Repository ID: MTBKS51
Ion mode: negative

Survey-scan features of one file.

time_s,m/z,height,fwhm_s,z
43,272.954,1.2e3,5,-
43,500.916,7.0e2,3,-
43,288.934,6.2e2,5,1
43,502.914,5.7e2,3,1
43,402.916,4.7e2,4,1
43,274.957,4.6e2,5,-
43,516.893,4.5e2,4,-
43,501.916,4.4e2,3,-
43,386.939,4.4e2,3,-
43,273.959,4.2e2,5,-
43,114.986,3.9e2,6,-
43,174.954,3.2e2,5,-
43,630.869,2.8e2,4,1
43,517.896,2.6e2,3,-
43,614.898,2.5e2,4,-
43,616.894,2.4e2,3,1
43,388.937,2.3e2,4,-
43,387.938,1.9e2,4,-
43,746.853,1.7e2,2,-
43,744.859,1.7e2,4,-
43,730.879,1.5e2,3,-
43,860.833,1.4e2,3,-
43,745.856,1.4e2,3,-
43,728.880,1.3e2,3,1
43,747.846,1.3e2,3,-
44,518.895,2.6e2,4,-
44,532.873,1.9e2,3,1
44,646.847,1.5e2,4,1
44,418.891,1.3e2,4,-
44,760.830,1.3e2,3,1
44,130.973,1.2e2,5,-
46,158.974,1.0e3,6,-
46,159.979,2.3e2,6,-
46,242.938,9.7e2,2,-
46,326.900,7.4e2,2,-
46,160.977,2.0e2,6,-
47,296.880,8.3e2,2,-
47,380.842,7.4e2,2,-
47,548.764,4.9e2,2,-
47,632.725,3.7e2,2,-
47,212.921,3.3e2,2,-
47,800.647,2.9e2,3,-
47,550.763,2.5e2,2,-
47,298.881,2.1e2,2,-
47,215.043,1.4e2,3,-
47,112.984,1.5e2,3,-
48,128.958,2.2e3,3,1
48,218.876,4.8e2,2,-
48,470.759,4.6e2,2,-
48,386.799,4.2e2,3,-
48,728.600,4.1e2,2,-
48,812.566,4.0e2,2,-
48,560.679,3.7e2,2,-
48,554.718,3.5e2,2,-
48,472.760,1.9e2,2,-
48,333.057,3.7e2,2,-
48,131.081,2.3e2,5,-
48,388.794,1.9e2,2,-
49,257.065,2.1e2,2,-
49,104.033,8.6e2,2,-
49,118.930,5.4e2,2,-
50,173.102,8.1e2,3,-
50,131.044,5.3e2,2,-
51,162.935,4.6e3,4,-
51,236.100,1.2e2,3,-
51,465.790,8.9e2,2,-
51,740.627,6.1e2,3,-
51,667.693,5.9e2,2,-
51,768.643,5.8e2,2,-
51,639.674,5.0e2,3,-
51,869.596,4.4e2,2,-
51,164.939,4.4e2,4,-
51,841.581,4.4e2,2,1
51,566.742,4.2e2,2,-
51,146.965,3.6e2,3,-
51,942.531,3.6e2,3,-
51,742.627,3.5e2,2,-
51,770.648,3.3e2,2,-
51,467.791,3.1e2,3,-
51,970.547,3.0e2,3,-
51,944.535,3.0e2,2,-
51,669.691,2.7e2,2,-
51,641.676,2.5e2,2,-
51,972.548,2.3e2,2,-
51,775.615,1.6e2,3,-
51,438.773,1.6e2,3,-
51,208.057,1.4e2,4,-
52,364.840,8.7e2,3,-
52,538.723,4.1e2,3,-
52,263.892,2.5e2,3,-
52,366.841,2.3e2,3,-
52,601.725,1.8e2,3,-
52,540.725,1.7e2,2,-
52,437.771,1.6e2,3,-
52,500.770,1.5e2,3,-
52,195.049,1.4e2,6,-
52,146.045,2.0e2,6,-
52,399.823,2.0e2,3,-
52,674.662,1.5e2,3,-
53,242.053,2.2e2,4,-
54,478.141,1.9e2,2,-
54,135.027,1.2e2,3,-
54,603.000,1.4e2,4,-
55,316.739,1.3e2,3,-
55,262.056,3.9e2,3,-
55,575.008,3.2e2,4,-
55,245.042,2.5e2,9,-
55,955.085,2.1e2,5,-
55,267.070,1.6e2,4,-
55,259.023,1.4e2,6,-
56,404.097,2.6e3,2,-
56,379.080,9.2e2,3,1
56,1161.264,8.2e2,2,-
56,683.222,6.8e2,2,-
56,440.085,5.8e2,3,-
56,405.108,4.2e2,4,-
56,820.147,2.2e2,3,1
56,587.159,1.7e2,3,-
56,135.921,1.6e2,3,-
56,1259.240,1.4e2,2,-
56,505.052,1.4e2,2,-
56,436.035,2.0e3,3,-
56,700.137,2.0e3,3,-
56,422.020,1.8e3,3,-
56,781.196,1.7e3,2,1
56,566.153,7.9e2,4,-
56,601.132,7.3e2,3,1
56,175.023,5.6e2,3,-
56,1123.312,4.7e2,2,-
56,242.077,4.6e2,3,-
56,764.139,4.5e2,2,-
56,730.152,4.3e2,2,-
56,437.046,3.7e2,2,-
56,584.193,3.6e2,2,-
56,209.065,3.5e2,3,-
56,702.132,3.2e2,2,-
56,189.003,3.2e2,2,-
56,539.136,3.0e2,2,-
56,424.024,2.8e2,3,-
56,423.031,2.8e2,3,-
56,1004.213,2.1e2,3,1
56,517.140,2.1e2,3,-
56,342.113,2.1e2,3,-
56,179.054,1.8e2,5,-
56,1323.320,1.6e2,3,-
56,532.137,1.4e2,2,-
56,190.033,1.2e2,3,-
57,388.034,1.4e3,3,1
57,359.029,7.6e2,3,-
57,360.023,6.5e2,4,-
57,611.140,4.7e2,3,1
57,450.055,4.7e2,3,-
57,438.037,4.1e2,3,-
57,862.196,2.4e2,2,-
57,115.002,2.2e2,11,-
57,458.980,2.1e2,6,-
57,755.009,2.0e2,4,-
57,836.073,1.5e2,3,-
57,540.045,2.5e2,3,-
57,575.015,1.5e2,5,-
57,648.189,1.2e2,3,-
58,784.122,1.4e2,4,-
58,920.078,1.2e2,4,-
58,344.032,3.5e2,4,1
58,493.951,2.7e2,7,-
58,307.079,2.3e2,4,-
58,441.999,2.2e2,7,-
58,686.143,2.2e2,3,-
58,272.087,2.1e2,5,-
58,787.067,1.3e2,4,-
59,442.004,1.9e2,5,-
60,133.013,2.8e2,17,-
60,427.145,1.5e2,4,-
62,565.045,5.3e2,15,1
62,232.885,2.2e2,5,-
65,341.106,5.0e2,12,-
76,503.159,2.7e2,4,1
76,175.023,1.5e2,5,-
80,422.018,1.6e3,2,-
80,424.022,3.4e2,2,1
80,423.028,2.9e2,2,-
80,781.226,1.2e2,3,1
81,337.075,3.9e2,5,-
88,651.116,2.1e2,7,1
88,344.031,3.3e2,10,1
89,306.070,1.2e3,9,-
89,666.069,3.2e2,7,1
89,272.087,3.1e2,9,-
89,307.077,2.2e2,6,-
89,254.077,1.9e2,9,-
89,143.045,1.2e2,8,1
89,288.064,1.3e2,9,1
89,128.034,1.3e2,10,-
90,703.063,1.3e2,10,-
92,540.051,3.9e2,6,1
97,436.035,1.4e3,8,-
97,437.044,2.7e2,6,-
98,438.038,2.8e2,7,-
98,833.029,1.4e2,6,-
100,755.014,5.2e2,8,1
